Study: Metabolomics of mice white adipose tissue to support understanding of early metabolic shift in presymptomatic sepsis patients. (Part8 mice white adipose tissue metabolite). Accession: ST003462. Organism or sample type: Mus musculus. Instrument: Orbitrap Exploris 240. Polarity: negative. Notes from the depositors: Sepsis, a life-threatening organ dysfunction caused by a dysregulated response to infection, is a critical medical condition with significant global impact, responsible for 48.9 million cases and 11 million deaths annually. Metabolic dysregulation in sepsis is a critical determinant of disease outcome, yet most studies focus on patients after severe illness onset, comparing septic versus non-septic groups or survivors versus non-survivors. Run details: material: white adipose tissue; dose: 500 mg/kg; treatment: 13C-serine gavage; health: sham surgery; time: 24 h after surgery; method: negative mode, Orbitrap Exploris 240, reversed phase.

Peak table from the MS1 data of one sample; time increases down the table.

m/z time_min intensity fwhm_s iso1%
214.926 7.96 4.1e4 36 -
428.070 7.97 2.3e5 3 -
438.098 7.97 2.1e5 3 -
418.041 7.97 1.3e5 3 -
223.134 7.97 1.2e5 3 -
239.067 7.97 1.0e5 4 -
430.067 7.97 6.4e4 3 -
362.941 7.97 4.9e4 18 -
326.188 7.97 4.1e4 32 -
180.067 7.98 8.9e4 3 -
470.838 7.98 8.1e4 61 -
226.966 7.98 8.0e4 74 -
530.867 7.98 6.8e4 74 -
610.810 7.98 6.4e4 43 -
127.942 7.98 4.2e4 39 -
223.901 7.99 1.0e5 33 -
129.976 7.99 1.0e5 103 -
474.997 7.99 6.7e4 7 -
175.962 7.99 5.2e4 14 -
624.707 7.99 4.9e4 55 -
171.879 7.99 4.8e4 55 -
141.913 7.99 4.5e4 54 -
325.907 7.99 4.0e4 24 -
435.206 8.00 9.2e4 3 -
151.884 8.00 7.3e4 44 -
489.825 8.00 4.4e4 14 -
622.707 8.01 6.2e4 58 -
392.907 8.01 6.2e4 21 -
593.796 8.01 5.6e4 53 -
147.942 8.01 4.4e4 14 -
195.139 8.02 9.3e4 3 -
353.233 8.02 5.4e4 3 -
331.249 8.04 2.9e5 3 20
473.996 8.04 2.4e5 7 -
463.967 8.04 1.1e5 7 -
792.690 8.04 1.0e5 63 -
219.951 8.04 7.9e4 12 -
465.965 8.04 4.4e4 8 -
305.861 8.04 4.3e4 56 -
207.968 8.04 4.0e4 35 -
194.082 8.05 1.2e5 3 -
401.993 8.05 8.6e4 3 -
511.793 8.05 6.2e4 37 -
294.869 8.05 4.2e4 70 -
419.959 8.06 2.4e5 3 21
243.160 8.06 2.1e5 3 -
373.953 8.06 9.4e4 3 -
102.934 8.08 9.0e4 8 -
396.891 8.08 8.5e4 77 -
316.875 8.08 8.0e4 49 -
492.195 8.08 5.2e4 9 -
325.907 8.08 4.3e4 29 -
435.206 8.09 6.9e4 3 -
163.978 8.09 4.6e4 64 -
533.774 8.10 8.6e4 74 -
487.994 8.10 7.9e4 7 -
334.010 8.11 2.0e5 3 -
344.038 8.11 1.9e5 3 -
362.049 8.11 1.2e5 3 -
299.150 8.11 8.9e4 3 -
309.857 8.11 4.0e4 29 -
346.054 8.12 2.9e5 4 16
336.025 8.12 2.2e5 4 -
227.165 8.12 1.1e5 3 -
462.889 8.12 8.3e4 30 -
394.085 8.12 8.1e4 3 -
338.022 8.12 7.7e4 4 -
359.031 8.12 6.3e4 3 -
534.781 8.12 5.5e4 55 -
325.997 8.12 4.9e4 3 -
465.787 8.12 4.9e4 36 -
402.867 8.12 4.3e4 23 -
312.172 8.12 4.1e4 7 -
295.881 8.12 4.0e4 36 -
411.306 8.13 1.9e5 3 -
457.311 8.13 1.2e5 2 -
443.949 8.13 9.8e4 3 -
406.847 8.14 6.5e4 77 -
155.897 8.14 5.4e4 29 -
494.790 8.16 9.5e4 66 -
237.930 8.16 4.6e4 41 -
342.854 8.16 4.2e4 74 -
297.925 8.16 4.1e4 39 -
462.805 8.17 1.0e5 90 -
205.014 8.17 7.2e4 53 -
325.833 8.17 6.7e4 36 -
324.835 8.17 5.6e4 53 -
478.777 8.17 5.4e4 104 -
375.843 8.18 5.6e4 55 -
229.874 8.19 1.2e5 66 -
209.919 8.19 3.9e4 9 -
294.954 8.20 5.0e4 58 -
484.789 8.21 8.8e4 64 -
102.934 8.21 8.0e4 9 -
209.923 8.21 7.0e4 55 -
295.137 8.21 5.2e4 7 -
410.812 8.21 4.0e4 36 -
172.894 8.22 4.9e4 49 -
207.976 8.22 4.9e4 31 -
256.868 8.22 4.0e4 13 -
690.749 8.22 3.9e4 17 -
586.818 8.23 5.9e4 53 -
548.798 8.23 5.1e4 70 -
318.798 8.24 5.1e4 50 -
190.888 8.24 5.1e4 57 -
212.921 8.24 5.0e4 20 -
88.933 8.24 4.1e4 16 -
133.907 8.25 1.3e5 41 -
189.932 8.25 1.0e5 74 -
219.951 8.25 8.3e4 14 -
520.268 8.26 1.2e5 3 -
517.779 8.26 3.9e4 47 -
182.897 8.28 1.8e5 80 -
525.988 8.28 1.5e5 3 -
220.896 8.28 9.2e4 29 -
437.944 8.28 8.7e4 3 -
476.831 8.28 6.1e4 76 -
451.967 8.28 5.2e4 3 -
338.859 8.29 2.8e5 85 -
470.979 8.29 2.7e5 3 -
456.006 8.29 2.4e5 3 29
404.846 8.29 1.7e5 77 -
248.887 8.29 1.4e5 78 -
444.022 8.29 1.1e5 3 -
686.752 8.29 9.3e4 75 -
316.801 8.29 8.2e4 60 -
222.950 8.29 8.0e4 53 -
102.933 8.29 7.9e4 5 -
445.977 8.29 7.6e4 3 -
271.893 8.29 6.8e4 53 -
206.855 8.29 5.4e4 58 -
598.854 8.29 5.4e4 51 -
178.904 8.29 4.9e4 32 -
203.074 8.29 4.2e4 33 -
149.887 8.30 2.0e5 61 -
422.231 8.30 1.3e5 3 -
688.752 8.30 6.8e4 73 -
294.880 8.30 5.5e4 61 -
474.781 8.30 4.4e4 79 -
793.691 8.30 3.9e4 34 -
195.874 8.31 9.7e4 60 -
312.851 8.31 9.1e4 64 -
257.176 8.31 7.1e4 3 -
310.857 8.31 6.3e4 50 -
616.768 8.31 4.1e4 30 -
618.764 8.32 2.2e5 80 27
183.848 8.32 1.9e5 60 -
371.901 8.32 9.6e4 74 -
384.935 8.32 4.9e4 76 -
524.849 8.33 1.0e5 70 -
411.881 8.33 6.2e4 70 -
191.932 8.33 5.4e4 67 -
624.755 8.33 5.3e4 63 -
143.932 8.33 4.3e4 53 -
122.894 8.34 1.1e5 52 -
145.923 8.34 7.2e4 7 -
471.837 8.34 7.0e4 60 -
237.873 8.34 5.9e4 38 -
192.929 8.35 1.3e5 87 -
304.908 8.35 1.2e5 80 -
184.856 8.35 5.0e4 9 -
231.871 8.35 4.5e4 50 -
193.877 8.36 2.6e5 61 -
153.900 8.36 1.4e5 61 -
271.929 8.36 7.8e4 61 -
219.950 8.36 7.2e4 4 -
189.858 8.36 6.9e4 64 -
165.933 8.36 4.9e4 63 -
328.827 8.37 1.3e5 77 -
233.861 8.37 8.7e4 57 -
297.827 8.37 7.8e4 61 -
102.934 8.37 7.4e4 5 -
197.890 8.38 1.6e5 70 -
185.845 8.38 1.2e5 70 -
353.849 8.38 6.7e4 54 -
136.984 8.38 4.8e4 55 -
508.874 8.38 4.7e4 65 -
327.831 8.38 4.6e4 61 -
514.893 8.38 4.5e4 48 -
106.944 8.38 3.9e4 51 -
125.899 8.40 7.6e4 43 -
161.894 8.40 5.7e4 53 -
526.851 8.40 4.9e4 59 -
394.817 8.40 4.1e4 59 -
121.923 8.41 4.0e4 7 -
256.920 8.41 4.0e4 9 -
343.260 8.42 2.7e5 3 19
253.919 8.42 1.6e5 65 -
223.901 8.42 9.7e4 10 -
339.807 8.42 5.7e4 60 -
511.828 8.42 5.0e4 24 -
604.792 8.42 4.7e4 49 -
87.925 8.42 4.6e4 29 -
669.750 8.42 4.6e4 71 -
328.213 8.43 1.8e5 3 -
219.863 8.43 1.5e5 56 -
456.861 8.43 1.4e5 59 -
281.902 8.43 7.6e4 25 -
203.886 8.44 2.8e5 62 -
169.925 8.44 2.4e5 63 -
226.892 8.44 1.6e5 56 -
286.051 8.44 1.1e5 3 -
134.895 8.44 1.1e5 3 -
230.843 8.44 1.0e5 39 -
200.859 8.44 8.6e4 3 -
212.911 8.44 8.0e4 9 -
102.934 8.44 7.7e4 6 -
241.914 8.44 6.2e4 5 -
556.764 8.44 5.4e4 73 -
147.947 8.44 5.0e4 41 -
426.829 8.44 4.4e4 74 -
283.856 8.44 4.4e4 55 -
101.941 8.45 2.7e5 72 -
123.902 8.45 2.2e5 63 -
620.764 8.45 1.2e5 76 -
420.841 8.45 1.1e5 62 -
466.816 8.45 8.7e4 61 -
656.715 8.45 7.3e4 23 -
724.703 8.45 6.0e4 21 -
207.968 8.45 5.4e4 24 -
498.785 8.45 5.0e4 50 -
278.890 8.45 4.9e4 62 -
488.779 8.45 4.4e4 14 -
860.678 8.45 4.1e4 37 -
349.836 8.46 2.0e5 60 -
337.861 8.46 1.1e5 76 -
542.822 8.46 8.8e4 79 -
525.808 8.46 6.7e4 35 -
172.909 8.46 5.8e4 44 -
589.761 8.46 5.7e4 67 -
436.132 8.46 4.8e4 33 -
534.805 8.47 1.7e5 60 16
299.234 8.47 9.0e4 3 -
270.971 8.47 4.6e4 32 -
203.906 8.48 3.0e5 72 -
252.916 8.48 1.5e5 48 -
324.881 8.48 5.7e4 64 -
187.861 8.49 1.0e5 61 -
131.952 8.49 8.6e4 63 -
247.902 8.49 7.7e4 49 -
158.908 8.51 2.1e5 56 -
161.850 8.51 1.2e5 44 -
387.287 8.51 9.7e4 3 -
162.893 8.51 7.0e4 39 -
205.883 8.51 4.9e4 61 -
212.921 8.51 4.8e4 20 -
519.778 8.51 4.5e4 23 -
186.934 8.51 4.1e4 3 -
228.846 8.52 1.7e5 52 -
517.968 8.52 1.7e5 3 -
236.929 8.52 1.3e5 49 -
443.831 8.52 1.2e5 68 -
219.951 8.52 1.2e5 19 -
223.901 8.52 9.8e4 9 -
507.939 8.52 7.2e4 3 -
269.877 8.52 5.4e4 30 -
222.901 8.52 5.0e4 15 -
547.054 8.52 4.9e4 3 -
174.926 8.52 4.5e4 33 -
158.939 8.52 4.0e4 27 -
690.750 8.52 4.0e4 23 -
307.856 8.53 2.6e5 76 -
350.125 8.53 1.8e5 3 -
333.136 8.53 1.7e5 3 -
240.872 8.53 1.2e5 57 -
401.123 8.53 1.0e5 3 -
378.918 8.53 9.2e4 66 -
670.780 8.53 8.0e4 45 -
210.867 8.53 7.5e4 9 -
170.910 8.53 7.0e4 53 -
479.066 8.53 5.9e4 3 -
238.858 8.53 4.6e4 59 -
446.161 8.53 4.3e4 66 -
540.822 8.54 2.3e5 86 -
209.834 8.54 9.8e4 43 -
194.924 8.54 6.5e4 73 -
660.824 8.54 4.7e4 24 -
263.866 8.54 4.2e4 30 -
738.767 8.54 4.2e4 67 -
330.827 8.54 4.1e4 19 -
150.876 8.55 1.3e5 61 -
171.886 8.55 4.3e4 51 -
352.853 8.56 1.0e5 65 -
148.919 8.56 6.2e4 82 -
146.931 8.56 5.4e4 63 -
93.909 8.56 4.8e4 49 -
309.153 8.56 4.6e4 14 -
321.872 8.56 4.2e4 19 -
207.919 8.57 2.0e5 74 -
245.887 8.57 8.1e4 56 -
174.908 8.57 7.9e4 40 -
511.071 8.57 6.3e4 3 -
382.130 8.57 5.5e4 9 -
443.083 8.57 4.7e4 7 -
647.046 8.57 4.1e4 4 -
289.934 8.58 2.0e5 57 -
365.140 8.58 1.6e5 5 -
143.935 8.58 1.4e5 64 -
433.128 8.58 5.0e4 8 -
289.895 8.58 4.7e4 22 -
188.888 8.58 4.4e4 19 -
85.947 8.59 2.4e5 70 -
157.899 8.59 2.3e5 59 -
119.908 8.59 2.1e5 25 -
142.914 8.59 2.0e5 29 -
133.907 8.59 1.5e5 21 -
186.904 8.59 1.4e5 18 -
238.937 8.59 1.3e5 55 -
223.901 8.59 1.1e5 12 -
114.918 8.59 1.1e5 54 -
293.885 8.59 9.9e4 48 -
242.887 8.59 9.6e4 22 -
123.878 8.59 9.2e4 53 -
213.873 8.59 9.1e4 54 -
180.906 8.59 8.6e4 51 -
191.860 8.59 7.6e4 53 -
235.858 8.59 6.5e4 17 -
497.849 8.59 4.5e4 29 -
205.840 8.61 2.8e5 57 -
279.905 8.61 2.4e5 54 -
91.912 8.61 1.2e5 57 -
214.867 8.61 1.2e5 38 -
163.847 8.61 1.1e5 38 -
99.926 8.61 9.1e4 13 -
216.864 8.61 7.2e4 51 -
446.906 8.61 7.0e4 52 -
302.912 8.61 5.9e4 30 -
204.018 8.61 5.3e4 56 -
458.001 8.61 4.7e4 3 -
260.917 8.61 4.6e4 69 -
163.897 8.62 9.0e4 24 -
592.836 8.62 7.1e4 43 -
193.857 8.62 6.6e4 36 -
233.155 8.62 6.4e4 4 -
219.845 8.62 5.1e4 64 -
410.812 8.62 4.2e4 27 -
243.890 8.63 1.9e5 64 -
226.900 8.64 9.8e4 43 -
505.801 8.64 4.9e4 36 -
556.720 8.65 4.0e4 74 -
204.897 8.65 4.0e4 12 -
320.886 8.66 3.0e5 66 -
676.797 8.66 7.6e4 74 -
486.786 8.66 5.3e4 75 -
523.774 8.66 5.0e4 55 -
538.826 8.66 4.7e4 9 -
224.909 8.66 4.7e4 51 -
657.749 8.66 4.3e4 49 -
303.913 8.67 1.3e5 60 -
197.902 8.67 5.1e4 30 -
251.938 8.67 4.3e4 38 -
524.775 8.67 4.2e4 63 -
165.844 8.67 3.9e4 15 -
601.762 8.68 7.4e4 77 -
102.933 8.68 7.0e4 6 -
190.934 8.68 6.3e4 16 -
146.935 8.68 5.4e4 64 -
121.905 8.68 5.3e4 24 -
237.931 8.68 4.9e4 13 -
295.882 8.68 4.6e4 11 -
576.863 8.68 4.0e4 11 -
313.239 8.69 2.3e5 3 -
159.897 8.69 1.3e5 57 -
458.161 8.69 1.1e5 3 -
310.931 8.69 9.8e4 45 -
602.792 8.69 9.5e4 61 -
448.132 8.69 8.1e4 3 -
164.836 8.69 6.7e4 59 -
250.884 8.69 5.8e4 5 -
598.854 8.69 5.2e4 7 -
160.977 8.69 5.0e4 59 -
160.893 8.69 4.6e4 57 -
176.909 8.70 9.4e4 55 -
216.883 8.70 7.0e4 59 -
440.886 8.70 7.0e4 70 -
173.909 8.70 6.7e4 62 -
536.805 8.70 6.2e4 51 -
439.889 8.70 6.0e4 16 -
227.901 8.70 4.9e4 41 -
175.910 8.70 4.5e4 63 -
209.919 8.70 4.4e4 16 -
242.944 8.72 1.8e5 67 -
474.835 8.72 1.5e5 80 -
275.906 8.72 6.9e4 11 -
178.911 8.72 5.8e4 5 -
221.842 8.72 3.9e4 17 -
616.768 8.72 3.9e4 3 -
521.774 8.73 1.2e5 73 20
219.951 8.73 1.0e5 9 -
544.819 8.73 5.3e4 57 -
199.900 8.73 4.6e4 62 -
458.862 8.73 4.3e4 42 -
126.874 8.73 4.2e4 3 -
747.692 8.73 4.0e4 3 -
129.867 8.74 1.4e5 57 -
388.874 8.75 1.4e5 66 -
328.904 8.75 8.6e4 84 -
210.884 8.75 7.8e4 26 -
136.902 8.75 6.3e4 45 -
103.920 8.75 4.7e4 15 -
